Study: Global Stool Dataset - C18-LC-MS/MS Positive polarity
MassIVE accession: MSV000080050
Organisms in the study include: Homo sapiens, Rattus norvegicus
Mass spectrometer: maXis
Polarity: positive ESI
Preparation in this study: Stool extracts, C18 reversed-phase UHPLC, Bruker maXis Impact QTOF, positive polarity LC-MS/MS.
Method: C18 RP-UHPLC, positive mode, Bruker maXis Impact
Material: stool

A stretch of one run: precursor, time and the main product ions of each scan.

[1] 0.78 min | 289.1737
289.1733 100
189.1214 33
101.0607 31
120.0806 24
129.1041 20
165.0564 19
143.1157 18
191.0767 18
100.0739 17
96.0434 16
200.0609 16
123.0446 16
196.0753 16
244.1024 16

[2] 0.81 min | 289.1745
289.1736 100
189.1219 33
101.0609 18
129.1012 18
159.0877 17
165.0533 16
188.0688 15
143.1196 15
113.0716 13
241.1176 13
244.0947 12
287.1483 12
142.0827 11
214.0797 10

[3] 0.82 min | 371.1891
371.1916 100
110.0708 16
226.1080 15
200.0999 14
242.1081 13
369.1648 12
146.0914 11
130.0464 11
212.1069 10
271.1488 10
129.0624 10
192.0673 10
151.0606 10
157.1283 9

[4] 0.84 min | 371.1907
371.1907 100
129.1018 16
166.0884 15
200.1022 15
130.0852 13
120.0787 13
146.0909 13
187.1024 12
241.1178 12
136.0740 12
268.1341 11
242.1107 11
147.0757 11
130.0507 11

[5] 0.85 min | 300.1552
186.0880 100
221.0579 51
185.0816 33
187.1023 17
300.1521 17
223.0537 16
108.0685 15
204.0297 13
282.1440 9
166.0898 7
219.0405 7
114.0671 7
130.0669 7
283.1410 6

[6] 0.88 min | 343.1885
343.1862 100
341.1761 100
183.1128 70
243.1337 45
120.0831 37
285.1300 33
150.0533 31
130.0826 31
136.0773 30
223.1096 30
239.1421 29
296.2008 29
200.1023 28
166.0905 27

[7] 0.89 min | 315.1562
173.1266 100
136.0768 100
129.1022 71
110.0681 63
149.0702 60
297.1763 59
286.1505 56
170.1160 56
185.0919 50
250.1219 50
225.1228 50
167.0812 49
157.0969 49
313.1728 49

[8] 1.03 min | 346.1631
285.1351 100
167.0809 95
346.1607 70
136.0732 35
164.0714 33
201.1197 33
182.1326 31
284.1223 28
186.0952 27
168.0817 27
230.1167 21
129.1050 20
96.0812 20
158.1101 19

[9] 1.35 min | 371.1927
371.1938 100
187.1080 15
271.1359 12
130.0513 12
311.1693 11
129.1002 11
353.1846 9
130.0832 8
166.0561 7
111.0560 7
131.0896 6
136.0754 6
200.1050 6
325.1051 6

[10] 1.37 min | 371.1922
371.1894 100
185.1655 19
120.0794 17
137.0770 16
143.0800 16
208.0951 15
353.1794 14
197.1264 14
268.1304 13
128.0711 13
199.1833 13
261.1378 12
196.1134 12
270.1354 12

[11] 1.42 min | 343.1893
343.1862 100
341.1701 46
241.1198 37
155.0867 23
129.1058 23
102.0535 21
163.0839 20
223.1103 20
251.1533 19
229.1576 19
285.1732 19
168.0789 18
300.1596 18
202.0798 17

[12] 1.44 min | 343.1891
343.1881 100
341.1764 25
136.0747 19
223.1125 16
284.1270 16
155.0767 16
299.2134 16
242.1160 15
185.0871 15
183.0815 15
241.1196 14
251.1534 14
129.1031 13
265.0662 13

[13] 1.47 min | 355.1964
355.1986 100
181.0950 30
129.1047 30
120.0771 27
180.1041 23
130.0903 22
165.0584 21
255.1475 19
136.0762 18
207.1165 18
166.0894 18
119.0491 18
160.0698 18
295.1718 18

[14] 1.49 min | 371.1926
371.1946 100
311.1700 15
129.1032 14
270.1271 8
187.1042 7
181.1057 7
353.1783 7
356.1583 7
369.1863 7
180.1143 7
226.1436 7
136.0773 6
246.1073 6
134.0604 6

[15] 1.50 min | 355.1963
355.1996 100
136.0762 33
207.1121 32
236.1259 25
180.0996 25
188.0765 25
237.1244 24
174.0995 24
322.1755 24
173.0546 24
296.1613 23
120.0816 22
130.0880 22
198.0806 22

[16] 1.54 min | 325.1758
225.1253 100
125.0696 59
325.1767 49
207.1114 31
120.0808 26
163.0854 22
210.1094 22
197.0974 21
174.0927 21
163.0380 20
227.1283 19
156.0742 19
147.0468 18
111.0759 17

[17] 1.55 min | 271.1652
271.1661 100
136.0755 28
110.0697 26
186.1019 23
154.0810 22
180.0653 20
269.1512 19
124.0724 19
228.0915 18
209.1024 18
171.1139 17
163.1235 17
96.0813 15
112.1090 15

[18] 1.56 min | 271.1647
271.1652 100
136.0778 49
148.0741 37
120.0813 34
138.1272 32
108.0500 32
205.0149 30
119.0468 29
126.1005 28
124.0757 28
150.0550 28
177.0757 28
152.0748 27
164.9984 27

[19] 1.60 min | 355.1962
355.1973 100
136.0736 47
236.1246 43
120.0825 34
239.1454 32
207.1146 30
147.0508 24
190.1256 24
129.1015 24
175.0895 24
170.1174 23
137.0568 23
189.0638 23
250.1105 23

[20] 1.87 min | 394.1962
120.0818 100
136.0757 41
219.1471 38
186.0771 34
327.1678 31
347.1868 30
155.0739 28
249.1537 28
148.0637 25
215.1012 25
329.1818 24
131.0832 24
121.0850 23
183.1175 23

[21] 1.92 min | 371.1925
371.1929 100
136.0757 47
200.1071 35
130.0874 34
152.0688 32
244.1640 32
129.1031 32
248.1048 32
197.1292 30
264.1258 29
112.0736 26
162.0607 25
245.1019 25
110.0739 23

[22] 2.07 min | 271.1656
271.1646 100
136.0754 20
154.0855 18
165.0011 16
110.0688 16
108.0841 14
138.0883 12
171.1128 12
213.1201 11
129.1027 11
111.0743 10
211.0887 10
103.0524 10
115.9641 10

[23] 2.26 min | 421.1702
421.1711 100
120.0812 33
184.0971 21
139.0366 21
361.1618 21
166.0985 21
197.0600 17
419.1808 17
129.1005 17
217.0912 17
403.1563 17
170.0553 16
124.0370 15
132.0866 15

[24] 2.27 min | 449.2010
449.1965 100
136.0759 30
110.0732 23
447.1866 23
447.2326 21
263.0398 21
242.1101 19
278.1438 19
429.2024 18
364.6780 18
159.0917 18
173.1269 18
148.1118 17
156.0781 17

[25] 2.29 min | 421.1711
421.1698 100
136.0776 22
361.1545 21
275.0464 18
119.0496 18
343.0972 18
404.1857 18
242.1424 17
175.0365 17
120.0765 16
219.0757 15
226.0680 15
129.1030 15
173.1279 15

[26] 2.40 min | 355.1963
355.1979 100
337.1866 24
110.0696 20
197.1303 17
237.1234 17
152.0803 16
296.1519 16
255.1318 15
195.1126 15
136.0742 15
228.1415 14
236.1503 14
181.0641 13
201.0957 13

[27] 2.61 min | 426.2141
244.1647 100
237.1244 91
147.1124 76
136.0760 69
217.0812 59
426.2190 50
110.0721 46
218.0844 45
140.0701 43
181.0595 42
129.0991 41
407.1633 39
424.1497 39
130.0888 38

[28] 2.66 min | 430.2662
171.1132 100
143.1190 99
228.1352 78
185.1638 36
129.1017 27
171.1474 27
229.1260 21
234.0838 19
295.0947 18
199.1478 18
178.0691 18
199.1829 17
229.1516 17
297.1348 17

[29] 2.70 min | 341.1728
341.1721 100
205.0989 42
129.1030 33
241.1190 31
277.1546 27
283.0580 23
120.0835 22
339.1858 21
177.1041 20
147.1175 18
187.0874 18
323.1606 17
295.1636 16
169.1345 16

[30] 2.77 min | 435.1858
435.1849 100
361.1501 47
129.1041 20
287.1165 18
110.0710 18
139.0408 18
433.1949 17
213.0853 14
136.0781 14
433.2434 13
127.0350 13
179.1192 13
173.1321 12
291.1368 12
